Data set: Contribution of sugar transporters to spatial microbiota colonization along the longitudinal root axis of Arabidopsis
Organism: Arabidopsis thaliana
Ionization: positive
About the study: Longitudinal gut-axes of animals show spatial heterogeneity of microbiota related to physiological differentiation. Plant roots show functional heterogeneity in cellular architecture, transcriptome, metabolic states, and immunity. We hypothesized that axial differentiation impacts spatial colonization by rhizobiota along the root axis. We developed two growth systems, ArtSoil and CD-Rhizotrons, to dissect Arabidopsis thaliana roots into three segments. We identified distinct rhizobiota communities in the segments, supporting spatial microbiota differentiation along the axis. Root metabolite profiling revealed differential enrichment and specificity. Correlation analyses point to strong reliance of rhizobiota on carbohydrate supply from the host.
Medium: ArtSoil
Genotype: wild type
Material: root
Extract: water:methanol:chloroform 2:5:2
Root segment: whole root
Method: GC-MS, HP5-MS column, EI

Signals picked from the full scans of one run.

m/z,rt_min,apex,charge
140.058,13.43,5.2e3,-
90.071,13.43,3.4e3,-
303.132,13.43,3.3e3,-
70.022,13.45,3.4e3,-
243.104,13.45,2.9e4,-
345.132,13.45,2.9e4,1
317.136,13.45,2.9e4,-
113.040,13.45,2.7e4,-
318.143,13.45,2.7e4,-
163.060,13.45,2.6e4,1
221.081,13.45,2.5e4,1
231.086,13.45,2.1e4,-
331.145,13.45,2.1e4,-
117.034,13.45,2.0e4,-
255.083,13.45,1.9e4,1
103.055,13.45,1.8e4,1
150.048,13.45,1.8e4,-
189.076,13.45,1.7e4,-
159.064,13.45,1.7e4,1
319.132,13.45,1.6e4,1
291.121,13.45,1.5e4,-
215.088,13.45,1.5e4,-
360.153,13.45,1.4e4,-
81.032,13.45,1.4e4,-
151.034,13.45,1.4e4,-
271.113,13.45,1.4e4,-
205.098,13.45,1.3e4,1
89.040,13.45,1.2e4,1
101.040,13.45,1.2e4,-
177.072,13.45,1.1e4,1
99.026,13.45,1.1e4,-
142.046,13.45,1.0e4,-
207.031,13.45,9.4e3,-
111.026,13.45,9.1e3,-
72.037,13.45,9.1e3,-
132.033,13.45,8.9e3,-
270.105,13.45,8.6e3,-
61.011,13.45,8.3e3,-
127.052,13.45,8.1e3,-
361.156,13.45,6.6e3,-
119.030,13.45,6.6e3,-
454.201,13.45,6.5e3,1
69.029,13.45,6.3e3,-
118.996,13.45,6.1e3,-
308.136,13.45,5.9e3,-
141.065,13.45,5.9e3,-
183.047,13.45,5.0e3,-
109.030,13.45,4.8e3,-
91.054,13.45,4.7e3,-
190.078,13.45,4.4e3,-
379.158,13.45,4.3e3,1
125.040,13.45,4.3e3,-
85.044,13.45,4.2e3,-
303.124,13.45,4.2e3,-
216.088,13.45,3.9e3,-
217.522,13.45,3.7e3,-
65.037,13.45,3.3e3,-
167.055,13.45,3.2e3,-
435.180,13.45,1.7e4,1
155.051,13.45,1.5e4,-
332.151,13.45,8.3e3,-
175.058,13.45,7.3e3,-
127.022,13.45,7.3e3,-
144.050,13.45,6.2e3,-
242.110,13.45,5.8e3,-
239.054,13.45,5.3e3,-
153.060,13.45,5.0e3,-
103.013,13.45,4.9e3,-
333.145,13.45,4.9e3,1
105.030,13.45,4.3e3,-
405.169,13.45,4.0e3,1
95.046,13.45,4.0e3,-
60.029,13.45,3.6e3,-
67.053,13.45,3.5e3,-
309.131,13.45,3.4e3,-
83.027,13.45,3.2e3,-
189.074,13.49,7.6e3,-
307.150,13.49,5.7e3,1
205.102,13.49,4.8e3,-
133.047,13.49,3.9e3,-
333.131,13.50,8.9e3,1
277.142,13.50,3.9e3,1
219.096,13.50,3.5e3,-
331.116,13.50,3.4e3,1
349.128,13.51,3.4e3,1
247.113,13.52,4.1e3,1
257.099,13.55,7.9e3,1
217.097,13.55,2.9e4,1
289.123,13.55,3.8e3,1
379.172,13.55,3.2e3,-
317.153,13.55,9.4e3,1
201.126,13.55,4.5e3,1
157.067,13.55,3.4e3,-
295.077,13.56,2.6e4,1
221.071,13.56,7.1e3,1
131.037,13.56,6.5e3,-
251.088,13.56,6.3e3,-
103.016,13.56,4.6e3,-
129.065,13.56,3.7e3,-
117.068,13.56,4.2e3,-
356.106,13.56,4.3e3,-
370.126,13.57,3.6e3,-
189.075,13.57,3.4e3,-
292.129,13.57,1.3e4,1
172.095,13.58,5.7e3,-
174.109,13.58,5.1e3,-
315.097,13.58,4.7e3,-
188.125,13.58,4.2e3,-
100.057,13.58,3.7e3,-
299.067,13.58,2.3e4,1
218.088,13.59,3.5e3,-
86.004,13.61,3.6e3,-
217.077,13.61,1.8e4,-
276.087,13.61,1.0e4,-
171.072,13.64,5.1e3,-
204.097,13.67,3.6e3,-
334.200,13.72,5.9e3,-
128.087,13.72,4.3e3,-
392.168,13.72,8.8e3,1
244.151,13.72,3.9e3,-
302.120,13.73,7.6e3,1
372.157,13.74,4.2e3,1
255.118,13.74,3.4e3,-
189.075,13.75,5.8e3,-
218.081,13.76,4.9e3,-
345.010,13.76,3.2e3,1
266.997,13.77,2.7e4,-
458.967,13.77,2.4e4,1
474.998,13.77,2.4e4,1
324.984,13.77,2.2e4,1
295.099,13.77,1.5e4,1
326.969,13.77,1.3e4,-
433.079,13.77,1.1e4,1
415.034,13.77,8.7e3,1
265.020,13.77,8.0e3,1
384.951,13.77,7.0e3,1
413.052,13.77,6.9e3,1
489.049,13.77,6.9e3,-
268.992,13.77,5.8e3,1
248.986,13.77,5.7e3,-
339.033,13.77,5.2e3,-
205.050,13.77,4.5e3,-
279.068,13.77,3.9e3,1
327.968,13.77,3.9e3,-
399.004,13.77,3.8e3,1
359.052,13.77,3.6e3,-
651.136,13.77,3.4e3,-
117.024,13.77,3.4e3,-
444.947,13.77,3.4e3,1
442.941,13.77,3.1e3,1
267.997,13.77,7.2e3,-
490.050,13.77,4.0e3,-
399.009,13.77,4.0e3,1
191.015,13.77,3.9e3,-
250.978,13.77,3.2e3,1
299.067,13.80,5.1e3,1
218.086,13.81,5.0e3,-
191.089,13.85,2.3e4,1
218.089,13.85,6.3e3,-
219.095,13.87,3.9e3,-
292.129,13.87,1.6e4,1
157.063,13.87,4.7e3,-
333.130,13.88,2.4e4,1
117.070,13.88,1.2e4,-
345.132,13.88,4.3e3,1
189.074,13.88,6.3e3,-
201.057,13.88,4.3e3,1
190.080,13.88,3.9e3,-
133.013,13.89,2.9e4,-
129.071,13.89,2.9e4,-
131.034,13.89,2.9e4,1
285.057,13.89,2.6e4,1
133.045,13.89,2.5e4,-
67.017,13.89,2.4e4,1
231.086,13.89,2.2e4,-
303.121,13.89,2.0e4,1
143.049,13.89,1.9e4,1
229.104,13.89,1.6e4,1
301.088,13.89,1.6e4,1
319.150,13.89,1.2e4,1
207.031,13.89,1.1e4,1
213.027,13.89,1.1e4,1
437.166,13.89,9.6e3,1
163.094,13.89,9.4e3,1
150.049,13.89,9.4e3,-
215.062,13.89,8.8e3,1
99.025,13.89,7.7e3,-
115.055,13.89,7.1e3,-
232.089,13.89,7.0e3,-
117.030,13.89,6.7e3,-
141.035,13.89,6.6e3,-
151.038,13.89,6.6e3,1
111.007,13.89,6.3e3,-
421.166,13.89,5.9e3,1
287.046,13.89,5.9e3,1
61.010,13.89,4.5e3,-
139.001,13.89,4.1e3,-
205.051,13.89,3.7e3,-
97.045,13.89,3.5e3,-
72.038,13.89,9.9e3,-
245.099,13.89,7.4e3,1
331.115,13.89,7.0e3,-
171.010,13.89,4.9e3,-
244.093,13.89,3.6e3,-
105.031,13.90,3.3e3,-
218.085,13.93,4.8e3,-
117.035,13.96,2.5e4,1
285.220,13.96,1.5e4,1
258.221,13.96,1.5e4,1
160.112,13.96,6.7e3,-
129.037,13.96,9.6e3,-
174.109,13.96,8.9e3,-
205.099,13.96,3.2e3,-
204.096,13.96,8.8e3,-
217.089,13.97,3.1e4,-
118.074,13.98,8.0e3,-
209.129,13.98,4.4e3,-
224.152,13.98,4.3e3,1
133.013,13.98,3.9e3,-
218.105,13.98,1.2e4,-
189.075,13.98,5.4e3,-
129.068,13.98,5.0e3,-
191.088,13.99,8.8e3,-
203.088,13.99,3.4e3,-
305.136,13.99,8.6e3,-
333.132,13.99,2.4e4,1
292.129,13.99,2.3e4,1
117.069,13.99,1.7e4,-
133.046,13.99,4.4e3,-
277.141,13.99,3.9e3,-
345.131,13.99,3.5e3,-
423.181,13.99,3.2e3,1
217.077,14.01,2.1e4,-
147.171,14.02,4.2e3,-
143.051,14.03,5.7e3,-
205.104,14.04,3.5e3,-
173.061,14.07,1.3e4,-
141.023,14.07,3.3e3,-
84.028,14.07,3.1e3,-
316.098,14.07,2.9e4,1
89.040,14.07,1.1e4,1
172.094,14.07,8.1e3,-
117.068,14.07,3.7e3,-
174.109,14.08,5.1e3,-
146.073,14.14,7.6e3,-
379.173,14.14,7.5e3,1
158.045,14.15,2.1e4,-
184.042,14.15,4.3e3,-
85.043,14.15,3.8e3,-
66.020,14.15,3.6e3,-
149.051,14.16,2.9e4,-
246.103,14.16,2.7e4,-
117.036,14.16,2.1e4,1
133.013,14.16,1.8e4,-
176.037,14.16,1.2e4,-
130.049,14.16,1.1e4,-
113.040,14.16,1.0e4,-
191.089,14.16,9.3e3,-
204.096,14.16,8.8e3,-
288.105,14.16,8.0e3,1
172.093,14.16,7.2e3,-
244.110,14.16,5.9e3,-
230.088,14.16,5.6e3,-
156.058,14.16,5.5e3,-
205.102,14.16,4.9e3,-
214.091,14.16,4.8e3,-
99.026,14.16,4.8e3,-
422.142,14.16,4.8e3,1
406.148,14.16,4.7e3,-
332.102,14.16,4.6e3,-
233.085,14.16,3.7e3,-
256.080,14.16,3.7e3,-
190.079,14.16,3.6e3,-
83.014,14.16,3.5e3,-
234.094,14.16,3.4e3,-
131.035,14.16,2.0e4,1
133.053,14.16,1.8e4,-
189.075,14.16,1.3e4,-
247.100,14.16,1.1e4,-
101.039,14.16,1.1e4,-
103.055,14.16,1.1e4,-
232.084,14.16,8.5e3,-
264.104,14.16,8.3e3,-
257.096,14.16,7.2e3,-
163.063,14.16,5.9e3,-
61.011,14.16,5.9e3,-
258.083,14.16,5.7e3,-
72.038,14.16,5.6e3,-
272.108,14.16,5.2e3,-
150.049,14.16,5.0e3,-
347.144,14.16,4.9e3,1
145.064,14.16,4.7e3,-
378.154,14.16,4.4e3,-
116.053,14.16,4.1e3,-
229.097,14.16,4.0e3,-
188.090,14.16,3.9e3,-
151.037,14.16,3.3e3,-
143.050,14.16,1.7e4,1
217.096,14.17,2.7e4,-
110.020,14.17,4.2e3,-
361.162,14.17,5.2e3,-
219.096,14.18,3.7e3,-
275.109,14.20,3.4e3,-
133.047,14.20,3.6e3,-
133.047,14.22,4.6e3,-
335.147,14.23,8.5e3,1
243.119,14.23,6.7e3,-
271.114,14.23,3.6e3,-
217.098,14.23,2.5e4,1
133.013,14.23,4.2e3,-
317.137,14.23,3.6e3,-
231.117,14.23,3.1e3,-
292.130,14.23,3.6e3,-
264.105,14.24,5.7e3,1
341.012,14.26,4.2e3,1
221.081,14.27,2.6e4,1
207.030,14.27,1.0e4,-
295.099,14.27,9.0e3,1
189.080,14.27,3.3e3,-
281.047,14.27,1.1e4,1
83.012,14.27,5.9e3,-
369.116,14.27,4.5e3,1
271.118,14.27,3.9e3,-
217.099,14.27,2.5e4,1
345.166,14.30,4.5e3,-
129.055,14.30,3.0e4,-
213.081,14.30,2.1e4,1
84.026,14.30,4.2e3,-
130.062,14.31,1.1e4,-
227.096,14.31,6.5e3,-
78.022,14.35,7.2e3,-
184.039,14.35,3.7e3,-
129.067,14.35,1.8e4,-
169.065,14.35,1.6e4,-
243.117,14.35,1.5e4,1
271.114,14.35,9.9e3,-
133.013,14.35,9.0e3,-
133.046,14.35,9.0e3,-
228.065,14.35,8.8e3,-
319.145,14.35,8.8e3,1
219.101,14.35,8.6e3,1
143.050,14.35,8.4e3,-
331.153,14.35,8.0e3,-
134.042,14.35,7.5e3,-
467.205,14.35,7.0e3,1
345.133,14.35,7.0e3,1
203.087,14.35,6.9e3,-
305.136,14.35,6.9e3,-
333.165,14.35,6.6e3,1
450.203,14.35,6.0e3,-
257.098,14.35,5.4e3,-
172.079,14.35,5.2e3,-
69.029,14.35,4.6e3,-
435.179,14.35,4.5e3,1
170.069,14.35,4.1e3,-
81.032,14.35,3.9e3,-
229.101,14.35,3.9e3,-
347.145,14.35,3.8e3,1
232.091,14.35,3.7e3,-
244.115,14.35,3.6e3,-
259.111,14.35,3.4e3,-
451.207,14.35,3.1e3,-
306.141,14.35,3.1e3,-
179.086,14.36,5.3e3,-
241.073,14.36,5.2e3,-
127.025,14.36,3.7e3,-
231.090,14.36,6.7e3,-
231.087,14.37,6.0e3,-
157.061,14.37,2.6e4,1
129.036,14.37,2.0e4,-
245.100,14.37,1.4e4,-
246.104,14.37,5.0e3,-
101.039,14.38,3.6e3,-
288.135,14.38,4.2e3,-
364.174,14.40,1.9e4,1
189.075,14.40,1.7e4,-
133.056,14.40,1.1e4,-
172.094,14.40,7.1e3,-
201.097,14.40,5.5e3,-
242.065,14.40,5.1e3,-
291.121,14.40,3.7e3,-
389.146,14.40,3.5e3,-
277.143,14.41,1.9e4,1
89.040,14.41,1.1e4,-
231.102,14.41,5.4e3,-
335.168,14.41,4.6e3,-
263.132,14.41,4.0e3,-
466.201,14.46,3.2e3,-
157.065,14.46,3.1e4,-
247.113,14.46,2.9e4,1
305.137,14.46,2.4e4,-
219.110,14.46,2.2e4,-
89.040,14.46,1.5e4,1
365.158,14.46,1.1e4,1
221.086,14.46,1.0e4,-
206.104,14.46,8.8e3,-
306.139,14.46,8.8e3,-
435.178,14.46,8.4e3,1
345.132,14.46,7.2e3,1
169.065,14.46,6.3e3,-
